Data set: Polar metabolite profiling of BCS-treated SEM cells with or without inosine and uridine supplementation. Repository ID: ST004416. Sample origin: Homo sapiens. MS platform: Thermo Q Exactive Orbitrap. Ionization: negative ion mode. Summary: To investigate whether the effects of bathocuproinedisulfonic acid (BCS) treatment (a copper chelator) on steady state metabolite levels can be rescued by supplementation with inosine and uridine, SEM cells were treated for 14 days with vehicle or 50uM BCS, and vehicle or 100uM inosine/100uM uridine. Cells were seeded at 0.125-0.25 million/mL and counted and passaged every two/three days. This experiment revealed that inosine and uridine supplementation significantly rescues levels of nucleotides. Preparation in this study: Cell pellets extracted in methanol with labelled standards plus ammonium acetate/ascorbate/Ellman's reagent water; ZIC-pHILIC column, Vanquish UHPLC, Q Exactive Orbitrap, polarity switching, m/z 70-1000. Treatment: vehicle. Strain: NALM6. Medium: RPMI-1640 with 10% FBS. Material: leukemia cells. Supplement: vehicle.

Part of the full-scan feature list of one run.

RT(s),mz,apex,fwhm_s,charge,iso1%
463,215.057,1.0e6,13,-,-
463,244.023,9.3e5,17,-,-
463,305.051,8.5e5,9,-,-
463,145.035,8.5e5,7,-,-
463,217.036,8.4e5,15,-,-
463,175.043,8.3e5,10,-,-
463,175.050,8.0e5,8,-,-
463,369.085,7.9e5,13,-,-
463,228.010,7.9e5,28,-,-
463,233.067,7.3e5,15,-,-
463,269.014,6.6e5,6,-,-
463,155.036,6.4e5,16,-,-
463,212.999,5.9e5,20,-,-
463,293.051,5.4e5,17,-,-
463,201.018,5.1e5,19,-,-
463,331.088,5.0e5,6,-,-
463,217.030,4.6e5,28,-,-
463,320.051,4.5e5,10,-,-
463,207.051,3.9e5,7,-,-
463,117.009,3.8e5,8,-,-
463,152.997,3.6e5,28,-,-
463,245.007,3.6e5,8,-,-
463,246.020,3.5e5,21,-,-
463,246.026,3.3e5,9,-,-
463,185.046,2.4e5,7,-,-
464,124.989,6.3e5,18,-,-
464,382.965,5.2e5,10,-,-
464,134.896,4.8e5,14,-,-
464,329.073,4.7e5,10,-,-
464,327.057,4.6e5,18,-,-
464,295.067,4.6e5,15,-,-
464,578.949,4.2e5,15,-,-
464,377.073,3.2e5,16,-,-
464,274.057,3.1e5,13,-,-
464,451.090,3.1e5,25,-,-
464,469.100,2.5e5,15,-,-
466,175.086,1.5e6,14,-,-
466,278.002,5.2e5,11,-,-
466,200.026,3.6e5,16,-,-
466,124.000,2.7e5,10,-,-
467,235.046,1.4e6,32,-,-
467,175.038,1.1e6,13,-,-
467,338.062,1.0e6,20,-,-
467,75.009,7.2e5,10,-,-
467,144.970,7.2e5,14,-,-
467,382.067,5.5e5,10,-,-
467,175.044,5.3e5,7,-,-
467,88.012,4.1e5,21,-,-
467,183.014,3.9e5,10,-,-
467,291.072,3.8e5,22,-,-
467,160.843,3.7e5,26,-,-
468,348.062,1.5e6,11,-,-
468,112.989,1.5e6,17,-,-
468,174.965,1.5e6,8,-,-
468,383.064,1.4e6,16,1,17
468,215.033,1.1e6,26,-,-
468,563.949,8.8e5,16,-,-
468,263.041,6.6e5,13,-,-
468,249.062,4.1e5,34,-,-
468,322.049,2.6e5,6,-,-
468,379.032,2.5e5,12,-,-
468,135.034,2.0e5,9,-,-
469,381.084,4.9e5,18,-,-
469,193.036,4.1e5,20,-,-
469,141.021,3.0e5,20,-,-
469,356.056,2.7e5,11,-,-
469,136.864,2.3e5,13,-,-
469,223.000,2.2e5,8,-,-
470,346.056,1.2e6,16,-,-
470,439.090,7.5e5,13,-,-
470,402.014,7.4e5,9,-,-
470,432.024,6.8e5,10,-,-
470,212.003,4.7e5,10,-,-
470,409.079,2.7e5,10,-,-
471,255.992,1.4e6,13,-,-
471,331.047,5.2e5,18,-,-
471,199.806,3.4e5,13,-,-
471,465.069,3.2e5,13,-,-
471,270.946,3.2e5,7,-,-
471,171.008,3.1e5,14,-,-
471,422.996,1.8e5,7,-,-
471,513.090,1.7e5,7,-,-
471,351.074,1.5e5,8,-,-
471,184.980,1.4e5,10,-,-
473,383.985,7.5e5,13,-,-
473,318.096,2.7e5,13,-,-
474,122.026,2.9e5,15,-,-
475,256.949,4.1e5,12,-,-
475,460.078,2.9e5,9,-,-
475,179.057,2.0e5,6,-,-
475,418.067,1.9e5,7,-,-
475,128.984,1.5e5,13,-,-
475,84.009,1.5e5,7,-,-
475,184.993,1.4e5,6,-,-
476,698.081,1.0e6,16,1,30
476,461.074,1.0e6,18,1,25
476,576.031,6.1e5,17,-,-
476,332.075,4.6e5,33,-,-
476,168.044,3.9e5,20,-,-
476,254.951,3.9e5,14,-,-
476,127.041,1.7e5,10,-,-
476,333.027,1.7e5,6,-,-
476,153.032,1.5e5,9,-,-
476,253.057,1.2e5,6,-,-
477,255.233,7.3e5,14,-,-
477,419.064,4.9e5,13,-,-
477,167.000,4.6e5,8,-,-
477,123.010,4.5e5,13,-,-
477,251.077,4.3e5,14,-,-
477,417.048,3.6e5,6,-,-
477,76.970,3.2e5,13,-,-
477,100.040,2.8e5,8,-,-
477,264.072,2.3e5,8,-,-
477,212.076,2.1e5,12,-,-
477,305.032,1.8e5,9,-,-
477,389.033,1.6e5,7,-,-
478,71.014,1.3e6,6,-,-
478,335.062,1.3e6,14,-,-
478,495.079,4.2e5,18,-,-
478,166.016,2.9e5,15,-,-
478,121.031,2.8e5,8,-,-
478,205.036,2.6e5,15,-,-
478,154.982,2.3e5,6,-,-
478,87.045,1.9e5,7,-,-
478,167.990,1.7e5,7,-,-
478,215.020,1.6e5,10,-,-
478,391.052,1.4e5,10,-,-
479,232.984,6.3e5,14,-,-
479,127.053,5.5e5,8,-,-
479,317.032,5.5e5,9,-,-
479,407.063,5.3e5,25,-,-
479,445.043,4.7e5,8,-,-
479,165.021,4.7e5,9,-,-
479,283.264,3.9e5,14,-,-
479,448.078,3.0e5,13,-,-
479,234.981,2.5e5,7,-,-
479,242.177,2.1e5,14,-,-
481,386.066,5.2e5,10,-,-
481,287.041,4.8e5,13,-,-
481,102.020,3.8e5,16,-,-
481,95.980,2.1e5,12,-,-
481,112.014,1.9e5,5,-,-
482,449.074,1.2e6,12,-,-
482,392.052,9.7e5,6,-,-
482,346.047,7.9e5,8,-,-
482,421.062,7.7e5,13,-,-
482,86.000,6.9e5,5,-,-
482,489.069,6.4e5,7,-,-
482,479.084,6.4e5,8,-,-
482,218.068,6.3e5,8,-,-
482,428.052,5.5e5,6,-,-
482,390.049,5.1e5,7,-,-
482,170.010,5.0e5,7,-,-
483,607.939,1.6e6,11,-,-
483,408.059,1.2e6,22,-,-
483,189.005,1.1e6,15,-,-
483,108.013,4.7e5,13,-,-
483,110.026,3.5e5,13,-,-
484,787.121,5.5e5,9,-,-
484,79.957,4.2e5,8,-,-
485,363.057,1.6e6,14,-,-
485,311.169,1.1e6,9,-,-
485,369.056,9.6e5,7,-,-
486,303.465,7.2e5,7,-,-
487,365.036,7.6e5,13,-,-
487,333.047,5.6e5,7,-,-
489,499.051,1.8e6,11,-,-
489,125.008,7.4e5,11,-,-
489,535.075,6.9e5,8,-,-
490,117.009,1.4e6,25,-,-
490,79.957,9.7e5,15,-,-
490,487.201,8.8e5,9,-,-
490,389.013,7.2e5,10,-,-
491,73.029,1.7e6,16,-,-
492,144.003,8.0e5,6,-,-
493,353.993,1.7e6,16,-,-
493,261.061,1.6e6,10,-,-
494,175.316,1.5e6,24,-,-
494,75.009,7.5e5,13,-,-
494,87.005,5.8e5,9,-,-
496,152.990,9.5e5,34,-,-
496,114.029,7.4e5,15,-,-
497,88.012,1.5e6,33,-,-
498,437.020,1.1e6,18,-,-
498,231.063,1.1e6,11,-,-
498,130.024,8.4e5,14,-,-
499,271.004,1.8e6,22,-,-
499,389.012,1.2e6,21,-,-
500,570.997,1.3e6,39,-,-
500,128.008,1.1e6,23,-,-
501,72.993,7.4e5,33,-,-
505,395.064,1.7e6,11,-,-
505,483.104,1.1e6,13,-,-
505,82.006,6.3e5,11,-,-
506,131.047,1.2e6,13,-,-
506,549.057,1.1e6,16,-,-
507,106.997,5.6e5,19,-,-
508,175.967,1.3e6,10,-,-
509,291.036,7.2e5,15,-,-
510,185.987,9.2e5,17,-,-
510,244.059,8.8e5,20,-,-
510,146.050,7.8e5,6,-,-
510,102.056,6.2e5,10,-,-
512,73.029,7.6e5,6,-,-
513,152.061,1.3e6,7,-,-
513,234.992,8.3e5,11,-,-
513,393.013,6.0e5,8,-,-
513,88.004,4.1e5,44,-,-
514,409.098,1.3e6,28,-,-
514,190.037,1.2e6,38,-,-
514,210.983,9.3e5,9,-,-
514,174.780,7.8e5,9,-,-
514,74.025,7.6e5,15,-,-
514,214.986,7.5e5,40,-,-
514,245.030,6.9e5,33,-,-
514,130.016,5.3e5,37,-,-
515,247.046,1.8e6,13,-,-
515,261.061,8.5e5,29,-,-
515,392.063,7.2e5,9,-,-
515,249.025,6.9e5,9,-,-
515,189.005,5.8e5,28,-,-
515,153.020,5.2e5,9,-,-
516,124.000,1.2e6,32,-,-
516,407.062,1.1e6,14,-,-
516,619.096,7.7e5,7,-,-
516,460.078,7.0e5,26,-,-
516,451.089,5.4e5,7,-,-
516,407.011,5.3e5,8,-,-
516,295.067,4.9e5,10,-,-
516,126.021,4.7e5,14,-,-
517,507.078,1.1e6,10,-,-
517,396.998,9.9e5,13,-,-
517,523.074,8.5e5,34,-,-
517,170.010,7.1e5,16,-,-
517,515.231,3.9e5,20,-,-
517,112.014,3.9e5,7,-,-
517,394.066,3.8e5,14,-,-
518,182.059,1.3e6,26,-,-
518,489.069,1.3e6,25,-,-
518,201.022,1.2e6,32,-,-
518,325.184,9.6e5,93,-,-
518,287.040,7.6e5,10,-,-
518,104.036,5.8e5,10,-,-
518,177.041,4.6e5,21,-,-
518,157.125,2.9e5,35,-,-
520,293.051,4.7e5,24,-,-
521,265.056,1.3e6,20,-,-
521,334.076,5.5e5,15,-,-
521,88.040,4.9e5,36,-,-
521,394.951,3.6e5,15,-,-
521,366.068,3.2e5,14,-,-
521,125.026,2.9e5,22,-,-
522,261.073,1.3e6,14,-,-
522,251.024,9.0e5,13,-,-
522,449.074,4.2e5,14,-,-
522,324.066,3.2e5,18,-,-
522,390.998,2.7e5,20,-,-
523,96.970,1.7e6,52,-,-
523,175.009,1.5e6,7,-,-
523,134.049,3.8e5,36,-,-
523,279.072,3.5e5,18,-,-
523,628.071,3.3e5,6,-,-
523,102.020,2.9e5,16,-,-
524,525.036,5.6e5,13,-,-
524,235.046,4.2e5,15,-,-
524,431.077,4.1e5,17,-,-
524,98.967,4.0e5,38,-,-
524,200.026,3.6e5,25,-,-
524,129.040,2.9e5,20,-,-
524,151.005,2.6e5,16,-,-
525,155.994,1.1e6,16,-,-
525,137.042,9.1e5,15,-,-
525,453.088,8.6e5,22,-,-
525,320.062,4.3e5,16,-,-
525,425.085,3.6e5,16,-,-
525,116.984,2.7e5,30,-,-
526,363.057,1.1e6,14,-,-
526,335.062,7.3e5,15,-,-
526,226.019,6.1e5,37,-,-
526,226.997,4.9e5,21,-,-
526,551.069,4.6e5,13,-,-
526,174.042,4.6e5,21,-,-
526,145.063,3.7e5,14,-,-
526,187.026,3.6e5,22,-,-
526,475.067,3.2e5,14,-,-
526,350.049,3.0e5,13,-,-
526,151.995,2.7e5,7,-,-
526,317.032,2.6e5,9,-,-
528,550.117,3.9e5,26,-,-
528,319.048,3.8e5,21,-,-
528,307.989,3.7e5,14,-,-
529,175.090,1.5e6,10,-,-
529,377.042,8.3e5,30,-,-
529,477.069,5.9e5,25,-,-
529,339.200,4.5e5,11,-,-
529,138.987,4.5e5,25,-,-
529,176.023,4.4e5,7,-,-
529,357.027,3.1e5,13,-,-
529,258.985,2.7e5,41,-,-
529,152.061,1.7e5,10,-,-
530,175.043,8.0e5,17,-,-
530,197.008,5.9e5,31,-,-
530,205.036,4.8e5,15,-,-
530,308.981,3.8e5,17,-,-
530,389.053,3.1e5,9,-,-
530,113.993,2.0e5,24,-,-
530,143.109,1.6e5,8,-,-
531,128.000,2.8e5,23,-,-
531,161.047,2.2e5,22,-,-
531,114.057,1.8e5,25,-,-
532,200.998,4.2e5,37,-,-
532,137.037,2.2e5,17,-,-
533,174.961,1.2e6,5,-,-
533,423.078,5.5e5,10,-,-
533,397.964,3.6e5,25,-,-
533,229.036,3.4e5,10,-,-
533,263.041,3.0e5,22,-,-
533,277.048,2.6e5,6,-,-
533,175.060,2.4e5,8,-,-
533,312.172,2.1e5,14,-,-
533,123.903,1.8e5,12,-,-
535,389.034,6.9e5,16,-,-
535,437.083,5.3e5,10,-,-
535,405.048,3.5e5,18,-,-
535,453.015,2.3e5,15,-,-
535,164.029,1.7e5,14,-,-
535,297.083,1.6e5,7,-,-
536,495.079,1.5e6,14,1,16
536,233.031,2.8e5,20,-,-
536,322.980,2.7e5,21,-,-
536,82.030,1.1e5,7,-,-
537,113.026,1.2e6,15,-,-
537,130.024,1.1e6,28,-,-
537,295.885,2.2e5,12,-,-
537,84.009,1.8e5,24,-,-
537,481.083,1.6e5,10,-,-
538,88.988,6.5e5,60,-,-
538,278.998,5.4e5,24,-,-
538,323.029,3.6e5,7,-,-
538,494.082,3.5e5,15,-,-
538,572.001,2.8e5,12,-,-
538,152.036,2.6e5,32,-,-
538,297.883,2.4e5,13,-,-
538,396.068,2.3e5,14,-,-
539,267.072,1.3e6,16,-,-
539,83.014,1.1e6,13,-,-
539,339.959,4.7e5,24,-,-
539,207.052,3.7e5,45,-,-
539,189.041,3.7e5,10,-,-
539,98.025,3.5e5,30,-,-
539,139.995,2.5e5,12,-,-
539,341.062,2.0e5,17,-,-
539,345.044,1.5e5,15,-,-
539,153.993,1.4e5,15,-,-
540,249.062,1.0e6,16,-,-
540,377.053,3.8e5,21,-,-
540,123.010,2.7e5,24,-,-
540,804.092,2.2e5,14,-,-
540,367.973,2.1e5,16,-,-
540,156.032,1.7e5,9,-,-
541,313.044,1.1e6,14,-,-
541,529.085,5.6e5,12,-,-
541,387.067,5.6e5,29,-,-
541,175.009,3.1e5,9,-,-
541,359.062,2.4e5,17,-,-
543,471.025,3.5e5,16,-,-
543,326.188,2.1e5,16,-,-
543,96.977,1.9e5,26,-,-
543,81.046,1.4e5,24,-,-
543,379.088,1.3e5,10,-,-
544,362.042,4.8e5,18,-,-
544,327.033,4.2e5,20,-,-
544,467.085,4.1e5,31,-,-
544,409.008,3.3e5,35,-,-
544,407.044,3.1e5,20,-,-
544,191.057,2.4e5,14,-,-
544,121.031,2.3e5,30,-,-
544,329.051,2.0e5,16,-,-
544,330.052,1.7e5,7,-,-
544,266.060,1.6e5,17,-,-
544,521.059,1.5e5,6,-,-
544,410.959,1.4e5,15,-,-
544,136.005,1.3e5,13,-,-
545,80.965,1.3e6,216,-,-
545,369.056,1.0e6,40,-,-
545,331.048,5.3e5,14,-,-
545,191.011,5.0e5,9,-,-
545,428.950,4.9e5,16,-,-
545,511.075,4.4e5,14,-,-
545,481.039,3.7e5,14,-,-
545,289.020,2.0e5,8,-,-
545,351.094,1.6e5,10,-,-
545,346.056,1.5e5,13,-,-
546,83.014,1.6e6,6,-,-
546,345.023,1.2e6,12,1,11
546,183.972,5.6e5,25,-,-
546,381.542,3.5e5,15,-,-
546,364.057,3.1e5,10,-,-
546,601.035,2.5e5,22,-,-
546,382.965,2.4e5,36,-,-
